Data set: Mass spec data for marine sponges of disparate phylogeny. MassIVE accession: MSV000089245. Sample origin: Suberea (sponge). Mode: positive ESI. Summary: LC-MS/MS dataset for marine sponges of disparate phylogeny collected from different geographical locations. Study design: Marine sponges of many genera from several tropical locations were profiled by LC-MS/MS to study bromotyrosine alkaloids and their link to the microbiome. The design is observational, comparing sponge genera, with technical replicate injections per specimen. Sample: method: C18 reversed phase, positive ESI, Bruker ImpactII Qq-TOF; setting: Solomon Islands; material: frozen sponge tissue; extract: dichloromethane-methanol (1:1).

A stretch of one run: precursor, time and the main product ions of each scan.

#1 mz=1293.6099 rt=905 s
strong (>30%): 637.3049 659.2875 660.2903
medium (5-30%): 638.3098 654.3309 661.2942
weak (<5%): 977.4384 977.9406

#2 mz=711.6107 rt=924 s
strong (>30%): 353.3022
medium (5-30%): 184.0732 353.2665 354.3053 381.2971
weak (<5%): 355.3077

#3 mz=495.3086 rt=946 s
strong (>30%): 85.0283 495.3082
medium (5-30%): 144.1014 355.2243

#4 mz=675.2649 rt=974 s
strong (>30%): 407.1412 675.2640
medium (5-30%): 184.0730 408.1440
weak (<5%): 268.2635 655.2843

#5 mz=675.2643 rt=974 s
strong (>30%): 407.1417 675.2638
medium (5-30%): 184.0727 408.1448
weak (<5%): 268.2625 282.2779 655.2872

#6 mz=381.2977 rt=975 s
strong (>30%): 381.2975
medium (5-30%): 157.1008 159.1161 379.3363

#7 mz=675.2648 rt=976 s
strong (>30%): 407.1414 675.2637
medium (5-30%): 184.0734 408.1447
weak (<5%): 104.1068 409.1416 655.2855

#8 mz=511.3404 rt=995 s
strong (>30%): 511.3392
medium (5-30%): 371.2557
weak (<5%): 85.0281

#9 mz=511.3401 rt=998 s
strong (>30%): 511.3389
medium (5-30%): 371.2550

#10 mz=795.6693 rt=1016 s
strong (>30%): 409.3286
medium (5-30%): 184.0735 410.3314
weak (<5%): 411.3354

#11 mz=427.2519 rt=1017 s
strong (>30%): 164.9852 179.0008 427.2519
medium (5-30%): 180.0009 180.9803 194.9959 196.9752 197.0118 198.9902 247.0633
weak (<5%): 81.0699 165.9848 166.9823 181.9797 195.9962 210.9894

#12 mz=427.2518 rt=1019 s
strong (>30%): 164.9854 179.0012 427.2513
medium (5-30%): 165.9853 180.0014 180.9805 194.9956 195.9966 196.9749 197.0106 198.9903 210.9907 247.0644
weak (<5%): 213.0051
